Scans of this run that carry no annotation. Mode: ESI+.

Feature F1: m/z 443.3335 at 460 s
443.3324,1.00
376.2153,0.07
372.2465,0.07
369.3027,0.06
368.3712,0.07
364.2960,0.08
359.2330,0.08
355.2202,0.07
344.3120,0.10
343.1898,0.08
342.1684,0.07
339.2219,0.07
327.1890,0.09
311.1862,0.07
296.1626,0.10
296.0155,0.09
258.0295,0.08
252.2030,0.09
252.1446,0.08
241.9694,0.06
241.2649,0.08
241.0333,0.09
202.9650,0.08
201.0465,0.08
185.0354,0.08
184.0729,0.14
183.1231,0.13
180.9639,0.10
178.9611,0.07
168.1127,0.09
163.1468,0.06
159.0818,0.07
129.1364,0.08
120.0821,0.17
112.1130,0.09
104.1131,0.06

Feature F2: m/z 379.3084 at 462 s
379.3091,1.00
346.3478,0.08
338.2562,0.07
313.2105,0.07
309.1803,0.07
300.6823,0.10
293.2892,0.07
271.1577,0.07
269.1906,0.07
268.2976,0.07
265.2663,0.08
265.1677,0.08
264.2632,0.13
263.1773,0.07
263.0548,0.09
236.2428,0.10
234.2243,0.07
233.0726,0.06
221.9162,0.06
212.1959,0.09
205.0920,0.11
204.0570,0.07
203.1833,0.07
193.0520,0.06
184.0742,0.24
182.0800,0.11
177.0912,0.07
165.1540,0.08
163.1165,0.08
153.1236,0.10
135.0818,0.07
132.0538,0.07
125.0006,0.07
124.0353,0.09
122.0398,0.08
102.0907,0.06

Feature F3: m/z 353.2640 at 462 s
339.3576,0.12
338.3395,0.33
336.2300,0.11
310.3524,0.14
305.2533,0.13
284.1923,0.11
283.1008,0.16
277.2079,0.10
272.2095,0.12
265.2686,0.36
264.2646,1.00
256.2700,0.11
256.1173,0.14
252.2695,0.15
221.1055,0.12
191.1728,0.10
185.0761,0.13
184.0717,0.96
183.0721,0.14
172.0848,0.11
166.0660,0.14
165.1387,0.11
163.1419,0.15
151.0984,0.12
149.0166,0.14
147.1151,0.10
143.0113,0.13
133.1044,0.17
130.1033,0.10
125.9980,0.11
124.9970,0.13
123.1208,0.14
110.0807,0.13
109.0963,0.12
98.9853,0.29
95.0886,0.15

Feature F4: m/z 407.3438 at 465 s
405.3909,0.08
405.3185,0.12
405.3062,0.12
405.2589,0.08
392.3734,0.07
391.3216,0.08
391.2862,0.08
386.7848,0.07
384.3879,0.07
376.2734,0.07
368.3858,0.07
349.1555,0.07
346.3109,0.09
333.2602,0.08
331.2102,0.21
313.2007,0.07
306.1799,0.08
284.2581,0.07
265.2686,0.09
264.2637,0.38
263.2451,0.08
262.2654,0.11
260.0807,0.09
245.8256,0.08
240.0284,0.08
211.0334,0.08
195.1230,0.07
185.0767,0.15
184.0701,1.00
181.0175,0.07
167.0705,0.07
164.0267,0.10
144.1022,0.10
125.0892,0.07
125.0010,0.08
45.0307,0.09

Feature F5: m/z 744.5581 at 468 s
741.5678,0.03
684.5131,0.03
683.4927,0.03
670.8302,0.04
607.5740,0.03
606.5541,0.06
605.5470,0.29
604.5358,0.27
603.5328,0.16
602.5418,0.14
601.5108,0.08
575.5104,0.04
482.3242,0.04
442.3448,0.04
377.2919,0.03
366.1691,0.03
349.2134,0.05
342.2346,0.03
339.2841,0.05
337.2703,0.07
309.2954,0.04
308.2840,0.03
297.3201,0.03
267.2734,0.05
265.2527,0.04
264.2649,0.03
263.2352,0.03
258.2436,0.04
204.0833,0.07
185.0759,0.10
184.0718,1.00
164.0051,0.04
163.1722,0.03
133.0837,0.03
121.1016,0.06
97.0996,0.03

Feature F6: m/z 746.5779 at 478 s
744.5764,0.02
607.5610,0.03
606.5482,0.08
605.5474,0.14
604.5338,0.04
603.5310,0.10
602.5487,0.04
601.5286,0.02
586.6109,0.02
575.5078,0.02
565.5424,0.02
483.3686,0.02
447.3474,0.03
310.3069,0.02
281.1875,0.02
265.2552,0.04
186.0753,0.07
185.0754,0.04
184.0718,1.00
149.1280,0.02
138.0542,0.03
135.0772,0.02
125.0201,0.02
125.0025,0.05

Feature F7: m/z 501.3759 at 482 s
501.3721,1.00
499.3693,0.12
494.1497,0.15
483.4388,0.12
482.3151,0.11
478.3251,0.10
446.2928,0.10
442.3036,0.10
437.2923,0.11
390.2097,0.10
344.1538,0.11
343.1920,0.10
341.2869,0.10
316.1122,0.10
298.0923,0.10
282.3088,0.12
280.2616,0.12
278.2484,0.09
264.2654,0.10
263.1517,0.13
252.1465,0.11
251.1626,0.13
244.1362,0.12
229.1018,0.12
219.1795,0.11
213.1618,0.10
184.0715,0.11
178.1219,0.11
163.1456,0.12
160.0564,0.09
158.0582,0.10
150.1032,0.12
147.1007,0.14
137.0646,0.10
130.0489,0.12
123.0764,0.10

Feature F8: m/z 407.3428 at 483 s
407.3473,0.20
405.4270,0.10
405.3740,0.14
405.3293,0.15
405.2991,0.15
405.1631,0.10
385.2733,0.10
376.2735,0.11
370.3582,0.10
349.2732,0.10
349.2100,0.12
337.2041,0.12
335.2138,0.11
334.2209,0.10
333.2512,0.16
319.1875,0.15
313.2028,0.10
310.3490,0.11
305.2444,0.14
298.1025,0.11
265.2751,0.19
264.2664,0.53
205.0892,0.12
203.1815,0.10
195.1255,0.15
187.1454,0.11
185.0764,0.18
184.1056,0.10
184.0726,1.00
182.1239,0.11
180.0773,0.11
166.1596,0.11
135.1073,0.10
122.9176,0.14
108.0503,0.10
96.0896,0.10

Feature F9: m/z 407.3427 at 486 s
407.3413,0.59
405.3255,0.07
405.1758,0.08
388.1390,0.08
374.3480,0.07
363.2084,0.07
362.2981,0.09
355.2282,0.08
349.2845,0.08
337.2115,0.11
331.2258,0.08
315.7306,0.07
315.2727,0.08
308.2165,0.07
303.2665,0.10
303.1904,0.09
299.1869,0.07
284.3031,0.10
275.2686,0.08
264.2673,0.51
250.1774,0.10
247.2492,0.07
215.1339,0.08
196.1201,0.07
195.1241,0.21
185.0793,0.09
184.0719,1.00
172.0406,0.08
166.1674,0.07
166.0982,0.11
135.1189,0.09
133.0841,0.09
124.9981,0.08
121.1017,0.07
108.0442,0.08
97.1036,0.07

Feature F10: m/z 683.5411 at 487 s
681.4065,0.10
680.4053,0.10
509.4144,0.11
436.3321,0.09
428.8399,0.15
413.2902,0.10
401.2362,0.08
399.2977,0.10
398.3647,0.10
379.2639,0.08
373.2637,0.08
363.2989,0.10
361.2594,0.11
359.2708,0.08
354.2693,0.24
353.3082,0.08
353.2655,1.00
351.3007,0.08
351.2481,0.22
337.2039,0.09
334.1952,0.10
321.2466,0.11
303.2419,0.08
287.3074,0.08
272.1963,0.10
245.0687,0.12
208.0864,0.08
204.0853,0.09
193.0187,0.08
184.0702,0.14
175.1073,0.08
169.0626,0.10
165.0901,0.13
154.0993,0.10
124.0840,0.15
106.0470,0.10

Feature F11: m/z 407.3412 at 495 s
407.3405,1.00
367.2508,0.03
359.3654,0.03
349.1640,0.03
344.3235,0.03
324.3513,0.03
323.3567,0.04
313.2663,0.03
313.2026,0.03
281.1443,0.04
266.1627,0.03
264.3236,0.03
264.2664,0.07
255.1290,0.03
250.2497,0.03
221.1677,0.03
215.2156,0.03
184.0701,0.17
183.1099,0.03
178.1167,0.03
171.1682,0.03
161.1296,0.05
159.1147,0.03
153.1090,0.03
151.1474,0.03
150.1105,0.03
150.0837,0.03
149.0217,0.03
148.0836,0.03
141.1583,0.03
139.1086,0.03
133.0816,0.03
125.0003,0.03
112.9926,0.03
109.0404,0.03
105.0708,0.04

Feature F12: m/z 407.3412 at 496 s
407.3411,1.00
405.3755,0.02
391.3987,0.02
389.3855,0.02
337.3686,0.02
337.1989,0.04
334.3301,0.02
319.1931,0.04
317.3010,0.02
314.2452,0.02
310.3492,0.03
280.2217,0.02
264.2633,0.10
250.2026,0.02
250.1774,0.03
237.2218,0.02
209.1088,0.02
195.0848,0.03
185.1331,0.02
185.0786,0.03
184.0708,0.17
182.0784,0.05
181.0738,0.03
167.1015,0.02
164.1007,0.02
151.1108,0.03
150.9886,0.02
150.0874,0.02
138.0906,0.02
136.0796,0.02
129.0714,0.03
124.9966,0.03
124.1107,0.02
122.0574,0.02
121.0735,0.02
113.0539,0.02

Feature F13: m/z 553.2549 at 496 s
553.2560,1.00
550.3693,0.05
421.2314,0.06
419.1864,0.10
416.1367,0.05
409.3581,0.07
382.2824,0.06
354.1836,0.06
351.2415,0.05
340.6923,0.06
340.2961,0.05
339.2920,0.06
337.2116,0.05
313.2241,0.05
308.2165,0.05
299.0954,0.09
299.0507,0.05
286.3414,0.07
286.3063,0.11
279.1877,0.05
273.0731,0.07
272.2852,0.05
270.2780,0.07
264.2784,0.09
258.2759,0.05
254.2882,0.06
235.1351,0.06
227.1022,0.06
137.1346,0.09
137.0949,0.06
127.1544,0.08
125.0960,0.06
123.1183,0.07
120.0866,0.06
111.1177,0.06
110.0328,0.05

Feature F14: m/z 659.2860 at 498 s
659.2863,1.00
657.6223,0.11
411.1825,0.11
400.3036,0.11
392.1754,0.10
391.2705,0.11
377.2304,0.13
372.3350,0.14
358.2280,0.11
337.1967,0.14
336.2227,0.12
332.1271,0.12
321.2194,0.15
319.2017,0.11
298.9680,0.12
283.1242,0.12
278.2151,0.11
270.3203,0.12
264.2575,0.12
263.1231,0.11
261.1141,0.11
243.0935,0.15
240.1794,0.12
225.0605,0.17
204.0820,0.21
186.0727,0.12
184.0682,0.13
168.0666,0.12
166.0827,0.13
145.0655,0.11
138.0531,0.14
133.0608,0.11
132.0986,0.12
130.0987,0.13
120.0865,0.11
119.0851,0.18

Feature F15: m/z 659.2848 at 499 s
659.2867,1.00
516.2701,0.12
481.1935,0.15
478.3283,0.13
463.7581,0.14
449.0847,0.15
439.1973,0.12
421.2448,0.12
415.1670,0.18
382.3592,0.12
377.2297,0.17
376.3807,0.14
337.2728,0.12
318.2783,0.12
307.2288,0.12
301.1783,0.17
301.1383,0.12
273.2103,0.12
264.2713,0.12
261.2100,0.12
249.1465,0.12
245.1524,0.14
234.0870,0.18
226.2636,0.13
226.1231,0.14
191.1284,0.12
186.0720,0.25
147.1148,0.15
144.0685,0.12
133.0881,0.12
131.1186,0.12
130.0962,0.13
119.0869,0.21
104.1069,0.16
98.1050,0.13
95.0516,0.13

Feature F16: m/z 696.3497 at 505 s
677.2985,0.25
660.2957,0.15
659.3932,0.15
659.2845,1.00
647.9218,0.17
638.3068,0.21
637.3055,0.28
581.2425,0.57
507.3666,0.16
482.5366,0.15
446.3182,0.15
438.2784,0.15
413.2584,0.18
381.2942,0.16
380.2408,0.15
374.1020,0.17
372.2913,0.21
354.2343,0.17
354.1799,0.17
343.2216,0.17
337.2886,0.15
337.2591,0.17
327.2184,0.15
311.2710,0.33
310.2267,0.14
309.1609,0.23
282.2688,0.15
222.1801,0.14
216.1148,0.15
207.1271,0.21
186.0729,0.18
184.0736,0.24
167.0989,0.21
166.0265,0.17
161.1347,0.20
153.1287,0.15

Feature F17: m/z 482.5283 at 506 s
482.5273,1.00
479.4020,0.07
465.5241,0.10
464.5146,0.11
463.3871,0.09
438.2991,0.09
437.3632,0.08
372.2932,0.07
359.1696,0.07
345.1763,0.07
341.2980,0.07
325.2256,0.11
324.3602,0.09
313.2910,0.10
295.1616,0.12
286.3034,0.08
268.2914,0.07
261.1208,0.08
258.2837,0.22
255.2865,0.20
254.2825,0.20
249.1221,0.08
240.2628,0.07
226.1865,0.07
214.1495,0.07
207.1014,0.08
199.0982,0.09
195.1793,0.09
184.0811,0.11
180.0935,0.10
172.1163,0.07
161.1297,0.08
123.0367,0.08
121.1018,0.10
120.9640,0.08
97.0645,0.09

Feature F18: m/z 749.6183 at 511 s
747.5926,0.03
746.5999,0.03
711.7217,0.02
694.5169,0.02
607.5443,0.04
606.5506,0.05
605.6124,0.02
605.5471,0.13
578.5198,0.03
392.3035,0.03
392.2916,0.03
361.2693,0.02
269.2169,0.02
266.2471,0.02
249.0687,0.02
221.1678,0.02
199.0505,0.02
186.0763,0.04
185.0768,0.14
184.0714,1.00
184.0203,0.03
173.1271,0.02
126.0593,0.02
125.0021,0.08
101.0730,0.03

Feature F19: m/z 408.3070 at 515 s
373.2064,0.13
361.2634,0.12
351.1803,0.15
341.2097,0.11
333.2766,0.12
327.1894,0.13
320.3251,0.12
284.2891,0.11
279.2141,0.11
266.2761,0.12
266.1717,0.11
265.2650,0.19
264.2653,0.51
250.1765,0.74
223.2004,0.12
222.1799,0.14
219.0765,0.11
206.1540,0.28
203.1833,0.13
192.1372,0.19
187.1019,0.13
187.0693,0.12
185.0762,0.13
184.1146,0.12
184.0704,1.00
178.1185,0.30
173.0982,0.14
165.0876,0.11
164.1044,0.22
153.0524,0.15
150.0858,0.24
136.0719,0.36
109.1026,0.15
108.0400,0.11
104.1051,0.12
93.0737,0.14

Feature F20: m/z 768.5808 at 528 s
766.5704,0.09
766.5342,0.07
723.4764,0.09
711.5138,0.10
710.5270,0.06
709.5219,0.08
705.4874,0.06
694.5104,0.05
636.9570,0.06
629.5511,0.05
627.5279,0.07
625.5142,0.07
413.2641,0.11
411.2601,0.06
407.3139,0.07
406.3269,0.09
381.2877,0.07
290.0909,0.05
289.2924,0.06
279.2242,0.05
263.1645,0.05
256.2542,0.06
236.1787,0.05
222.1829,0.06
221.1884,0.06
204.0849,0.10
185.0721,0.09
184.0700,1.00
184.0202,0.07
164.0073,0.06
157.0924,0.05
146.9801,0.13
138.0531,0.05
120.9679,0.09
106.9107,0.06
95.0848,0.05

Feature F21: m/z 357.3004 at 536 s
355.3292,0.12
355.2849,0.12
325.3259,0.13
305.2431,0.11
301.1515,0.11
301.0756,0.15
299.2467,0.14
297.2760,0.13
279.2675,0.15
278.3015,0.16
265.2780,0.14
264.2678,0.20
257.2673,0.11
256.2554,0.12
242.2049,0.11
236.2430,0.15
222.1860,0.12
215.0873,0.12
209.0743,0.15
205.1947,0.11
195.1765,0.12
194.1918,0.18
186.0756,0.12
184.0701,1.00
179.0332,0.12
177.0094,0.11
165.1235,0.11
163.0709,0.13
155.1575,0.14
149.1281,0.12
135.1143,0.18
134.9988,0.18
123.1161,0.19
111.0802,0.13
109.0985,0.14
101.0630,0.16

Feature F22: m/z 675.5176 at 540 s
675.5164,1.00
673.5084,0.04
601.5351,0.04
592.6362,0.05
562.4301,0.05
561.4138,0.07
470.3845,0.05
407.1433,0.06
391.2787,0.04
377.2656,0.06
364.2132,0.04
361.2712,0.05
355.2769,0.04
337.2883,0.05
330.2388,0.04
322.2531,0.06
321.2388,0.07
312.2397,0.04
308.1572,0.05
287.3179,0.04
277.1718,0.04
264.2678,0.04
248.1660,0.04
237.2218,0.06
236.1391,0.04
235.1565,0.04
221.0377,0.04
204.1708,0.06
184.0741,0.18
181.0819,0.05
157.9508,0.04
149.0213,0.05
139.1509,0.05
135.1143,0.04
133.0870,0.09
125.0115,0.05

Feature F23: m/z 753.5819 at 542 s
753.5914,0.17
750.5641,0.14
697.4758,0.40
696.5326,0.11
695.5187,0.14
695.4266,0.09
694.4990,0.12
693.3940,0.08
614.5685,0.09
574.4986,0.12
573.4871,0.35
571.5223,0.08
570.5169,0.16
553.4087,0.09
551.5023,0.11
484.2733,0.12
467.4004,0.09
417.3454,0.09
361.3499,0.08
361.2661,0.20
341.3047,0.11
307.2994,0.08
305.1731,0.08
294.2054,0.09
279.1773,0.09
269.2327,0.08
254.2497,0.09
186.0769,0.14
184.0714,1.00
182.0137,0.09
146.9796,0.43
127.1519,0.10
125.0002,0.13
121.0993,0.09
120.9659,0.09
117.0710,0.09

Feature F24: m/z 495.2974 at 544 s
495.2993,1.00
493.4021,0.20
493.3230,0.06
493.1729,0.07
492.4026,0.36
479.4747,0.07
478.5290,0.13
459.8241,0.07
403.2600,0.06
394.3474,0.08
371.1886,0.05
360.3191,0.05
354.3889,0.07
325.1354,0.06
309.2430,0.07
307.1211,0.08
295.3045,0.05
282.3118,0.08
267.1524,0.14
254.2453,0.12
253.1068,0.06
241.1321,0.07
228.2238,0.07
228.1907,0.05
198.2236,0.07
194.1195,0.05
191.1699,0.08
189.1577,0.06
184.0723,0.12
166.0826,0.07
155.0112,0.06
137.0970,0.06
132.0971,0.06
124.9980,0.07
101.0608,0.07
46.9950,0.09

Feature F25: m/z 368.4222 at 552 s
368.4243,1.00
366.3108,0.07
353.3679,0.06
352.3517,0.05
348.3557,0.05
335.2918,0.06
334.3418,0.08
324.3243,0.06
324.1217,0.06
280.2933,0.05
272.2880,0.05
269.1186,0.06
265.2646,0.15
264.2672,0.10
245.2647,0.06
213.1060,0.05
195.1317,0.08
193.0815,0.05
192.0642,0.07
184.0743,0.14
180.1758,0.06
174.0881,0.06
163.1519,0.06
148.1149,0.05
147.1173,0.06
137.1342,0.05
133.0378,0.06
125.1313,0.07
123.1137,0.06
122.0968,0.07
116.1051,0.12
105.0727,0.07
103.0570,0.06
99.1019,0.05
99.0465,0.07
93.0698,0.06

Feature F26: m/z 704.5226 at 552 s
701.8750,0.03
645.5098,0.03
643.2958,0.03
565.5677,0.03
565.5093,0.04
564.5116,0.10
563.5023,0.28
560.5078,0.04
549.4553,0.03
529.1154,0.03
364.2600,0.06
359.0262,0.03
355.0655,0.03
339.2863,0.19
338.2818,0.03
337.2698,0.04
313.2755,0.03
311.2497,0.03
306.2824,0.03
294.2809,0.05
286.2034,0.03
282.2872,0.04
266.2826,0.03
265.2473,0.03
240.2472,0.03
219.2089,0.03
185.0727,0.12
184.0716,1.00
169.1894,0.03
164.0421,0.03
151.1498,0.03
146.1402,0.03
135.1173,0.03
125.1270,0.03
109.0985,0.03
102.0606,0.03

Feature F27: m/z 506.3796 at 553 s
506.3852,0.31
504.5187,0.17
504.4398,0.11
492.5572,0.17
467.3495,0.11
463.3622,0.10
445.3566,0.10
435.1622,0.09
393.3536,0.09
377.3850,0.12
355.2318,0.09
319.1982,0.10
282.3157,0.23
258.2726,0.10
256.9038,0.10
255.2499,0.19
254.2801,0.36
254.2458,1.00
254.1486,0.10
253.1370,0.10
251.1341,0.09
249.2192,0.17
249.1470,0.10
247.2397,0.13
237.1451,0.12
232.1783,0.12
228.1910,0.10
209.1087,0.12
206.1154,0.09
197.0779,0.13
184.0688,0.22
165.0570,0.10
156.1793,0.10
155.0014,0.10
125.0915,0.11
105.0708,0.11

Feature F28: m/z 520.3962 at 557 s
520.4004,0.29
518.3364,0.04
517.3987,0.07
514.5837,0.04
496.5349,0.04
477.3517,0.08
473.4120,0.03
460.3410,0.06
459.3946,0.04
423.3828,0.03
404.3114,0.05
366.3715,0.03
362.1939,0.03
361.1882,0.05
347.0960,0.03
332.2869,0.04
324.1331,0.04
301.1378,0.04
283.2751,0.04
282.3082,0.04
281.2998,0.03
281.1911,0.04
276.2195,0.03
268.2654,0.07
268.1570,0.04
267.1497,0.04
255.2493,0.27
254.2448,1.00
155.1455,0.04
150.0229,0.05
149.0200,0.04
130.0830,0.03
129.0557,0.04
119.0910,0.06
67.9562,0.04
52.9387,0.04

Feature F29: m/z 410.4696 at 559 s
410.4689,1.00
376.3621,0.05
349.1021,0.07
337.1967,0.04
323.1920,0.05
320.2894,0.05
315.0207,0.05
301.1340,0.05
298.3049,0.06
296.2586,0.04
292.3026,0.05
282.1316,0.05
265.2697,0.05
264.2689,0.09
247.1208,0.04
229.1980,0.04
229.1498,0.05
223.0905,0.04
219.1676,0.04
213.1236,0.04
208.1754,0.05
189.0113,0.05
187.0828,0.06
186.2164,0.05
185.0742,0.05
184.0711,0.09
168.1334,0.04
141.1275,0.05
132.1015,0.05
125.0669,0.04
120.0821,0.04
116.0109,0.05
109.0995,0.09
105.0728,0.04
97.1016,0.05
95.0828,0.06

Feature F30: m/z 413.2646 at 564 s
413.2703,0.37
411.4702,1.00
410.4657,0.67
410.4216,0.18
409.4998,0.12
398.2972,0.12
396.3582,0.16
372.3002,0.14
308.7153,0.12
303.2661,0.16
303.1346,0.14
302.1463,0.17
301.1376,0.41
292.2991,0.16
279.2072,0.15
265.2573,0.22
249.2566,0.14
242.2819,0.14
239.2374,0.17
227.2008,0.14
223.1408,0.11
216.1759,0.13
189.0159,0.35
185.0814,0.14
184.0712,0.39
173.1320,0.15
172.1316,0.11
171.1342,0.13
170.9989,0.32
161.0562,0.13
148.1197,0.12
132.1039,0.14
132.0765,0.12
127.1049,0.17
110.1056,0.16
109.1030,0.25

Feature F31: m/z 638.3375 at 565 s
623.4583,0.08
622.3179,0.18
621.3074,0.55
567.2565,0.12
566.2584,0.12
565.2496,0.52
511.1984,0.11
510.2282,0.07
510.1865,0.31
509.1849,1.00
454.1318,0.15
453.1173,0.15
421.0015,0.07
338.2751,0.08
336.1771,0.11
335.1758,0.80
323.1890,0.08
303.2876,0.07
297.1308,0.10
281.1216,0.07
279.1132,0.48
272.2101,0.21
271.2017,0.64
264.2618,0.08
243.1704,0.11
223.0481,0.17
215.1401,0.22
213.1599,0.11
172.1346,0.08
166.0958,0.07
165.1185,0.08
163.1396,0.11
149.1331,0.08
137.1439,0.07
121.0992,0.08
109.1131,0.07

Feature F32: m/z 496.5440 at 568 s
496.5437,1.00
494.5605,0.17
494.4653,0.08
494.3578,0.08
493.0905,0.07
478.5259,0.07
478.5102,0.07
478.3521,0.07
453.2501,0.07
452.3134,0.07
436.3416,0.07
421.3567,0.07
382.1820,0.08
376.3707,0.07
319.2948,0.07
301.1347,0.09
286.3125,0.13
282.3093,0.07
282.2826,0.07
272.2927,0.15
272.2582,0.14
268.2958,0.25
268.2701,0.07
256.2469,0.07
255.2445,0.07
254.2806,0.25
254.2455,0.55
244.2574,0.17
241.2780,0.09
240.2681,0.10
188.0679,0.10
175.1104,0.09
173.1299,0.09
161.1349,0.07
145.0993,0.08
98.9862,0.07

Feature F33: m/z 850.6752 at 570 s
850.6768,0.28
847.6022,0.10
795.6135,0.10
794.6177,0.17
783.5732,0.16
724.4880,0.12
712.6453,0.11
667.4583,0.11
662.6348,0.13
579.5360,0.12
566.4261,0.12
552.5125,0.12
536.6007,0.12
511.5765,0.21
508.5023,0.10
506.4924,0.36
488.4796,0.17
482.5352,0.22
415.1400,0.16
397.3623,0.10
376.3280,0.11
366.1309,0.20
342.3237,0.11
340.3668,0.12
339.3508,0.11
339.3033,0.10
310.2689,0.11
284.0219,0.13
283.2920,0.10
264.2638,0.16
250.2457,0.20
186.0674,0.12
185.0769,0.11
184.0716,1.00
177.1550,0.09
124.9983,0.10

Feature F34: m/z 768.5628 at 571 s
766.5612,0.09
757.5605,0.05
723.5077,0.05
721.5038,0.05
711.4958,0.07
710.5362,0.06
709.5078,0.07
630.5471,0.06
629.5437,0.09
628.5321,0.08
627.5385,0.08
575.4421,0.07
557.5100,0.05
509.5574,0.08
508.5680,0.06
508.5298,0.10
484.3710,0.05
413.2704,0.05
410.2415,0.05
371.3352,0.05
343.3214,0.05
342.3120,0.05
341.3018,0.14
340.3662,0.05
286.3083,0.05
248.0567,0.06
231.1015,0.05
206.1386,0.05
189.1637,0.05
186.0759,0.06
185.0765,0.06
184.1176,0.07
184.0719,1.00
164.0071,0.12
147.9845,0.05
137.1300,0.07

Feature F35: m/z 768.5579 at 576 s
768.5509,0.08
710.5821,0.07
709.5073,0.11
708.5045,0.06
707.5059,0.08
707.4547,0.05
628.5403,0.15
627.5337,0.43
609.5533,0.06
572.4697,0.11
565.5793,0.05
510.5600,0.07
508.5475,0.18
508.3120,0.06
487.3308,0.06
486.2669,0.05
427.2818,0.06
404.2874,0.05
375.3360,0.06
341.3022,0.12
332.2579,0.06
316.2786,0.06
300.2829,0.05
288.2252,0.05
286.3101,0.14
257.1463,0.06
249.1378,0.07
189.1553,0.06
186.0741,0.10
185.0730,0.11
184.0720,1.00
164.0097,0.11
146.9815,0.16
130.1193,0.05
130.0921,0.06
124.0842,0.07

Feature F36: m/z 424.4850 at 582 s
424.4854,1.00
422.2171,0.07
419.2241,0.08
405.3628,0.15
389.2400,0.11
381.2605,0.09
380.4147,0.12
373.3483,0.09
369.3182,0.08
350.3699,0.07
326.3339,0.08
324.3207,0.08
323.3528,0.07
318.2114,0.11
314.3119,0.11
296.1388,0.10
282.3135,0.14
279.1476,0.11
276.2686,0.08
256.2954,0.09
228.2673,0.12
214.2453,0.09
200.2384,0.09
200.2075,0.10
184.0760,0.12
180.1199,0.09
179.0649,0.14
171.1108,0.11
165.1310,0.12
160.1292,0.09
150.0349,0.16
137.0598,0.09
127.1094,0.13
124.0860,0.12
114.1025,0.13
109.1005,0.10

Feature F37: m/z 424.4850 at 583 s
424.4852,1.00
422.4666,0.11
422.3676,0.10
422.3358,0.11
405.7994,0.10
398.0913,0.10
389.2324,0.13
348.4229,0.11
324.3154,0.12
322.3386,0.12
309.3307,0.10
303.2837,0.12
296.3340,0.14
293.3029,0.15
270.3073,0.12
254.2849,0.11
252.1338,0.13
238.1442,0.13
228.2630,0.11
226.2192,0.16
215.2563,0.11
214.2483,0.10
212.1004,0.11
205.1632,0.13
184.1632,0.10
184.0703,0.12
172.1709,0.10
164.1133,0.10
156.0973,0.14
154.1191,0.16
154.0846,0.11
141.1677,0.17
120.9661,0.15
112.8447,0.13
111.1197,0.10
111.0789,0.10

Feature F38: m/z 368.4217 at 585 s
368.4235,1.00
366.3656,0.13
366.2795,0.12
353.3044,0.10
352.3933,0.11
348.3595,0.11
336.2991,0.10
335.2099,0.07
333.2437,0.08
326.3338,0.07
325.3486,0.14
325.3210,0.10
325.1642,0.13
324.3211,0.25
285.2992,0.07
266.2823,0.08
264.2619,0.07
249.0935,0.10
243.1026,0.11
238.2115,0.08
230.0836,0.09
228.1127,0.13
213.1176,0.10
207.1383,0.11
196.0827,0.09
194.1805,0.09
193.1513,0.11
189.1140,0.08
184.0723,0.23
168.1720,0.11
164.1336,0.11
163.1240,0.09
135.1118,0.08
130.9731,0.10
113.0961,0.10
99.0782,0.11

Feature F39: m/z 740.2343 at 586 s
738.7214,0.08
738.6570,0.14
702.2125,0.13
701.2120,0.57
700.2146,0.42
699.2075,1.00
699.1087,0.08
697.8928,0.08
697.4820,0.07
683.4940,0.12
600.5105,0.07
599.5090,0.09
575.4881,0.07
511.5611,0.08
478.4200,0.07
467.3832,0.07
416.2820,0.07
404.3785,0.07
403.3557,0.07
373.3519,0.07
367.1549,0.09
365.0439,0.08
361.2688,0.12
339.2841,0.08
333.2654,0.07
319.2476,0.07
313.2798,0.07
264.2747,0.07
186.0733,0.14
185.0702,0.09
184.1009,0.08
184.0706,0.69
164.0069,0.19
146.9835,0.15
139.0709,0.07
118.0872,0.07

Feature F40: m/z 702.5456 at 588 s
658.4923,0.05
656.5842,0.06
563.5009,0.19
538.6149,0.05
530.5253,0.07
468.3217,0.06
447.2133,0.07
365.2498,0.06
364.2593,0.14
355.0598,0.08
348.2637,0.05
340.2880,0.27
339.2856,0.25
338.8273,0.05
338.2822,0.06
337.2678,0.09
305.2884,0.05
301.0723,0.06
290.2165,0.07
281.2744,0.06
267.2894,0.05
265.2559,0.10
234.1516,0.07
221.1413,0.05
213.1152,0.06
207.0213,0.07
195.1469,0.05
195.0909,0.06
185.0781,0.06
184.0724,1.00
173.1271,0.05
163.1091,0.06
145.9938,0.05
135.1236,0.06
133.0835,0.06
123.1184,0.07

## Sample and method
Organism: Homo sapiens
Instrument: maXis
Run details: material: cystic fibrosis sputum; dose: pH 5; clinical group: cystic fibrosis; treatment: culture in medium at set pH
Dataset: WinCF pH Experiment Dec 2015
Tags: Cystic Fibrosis
Accession: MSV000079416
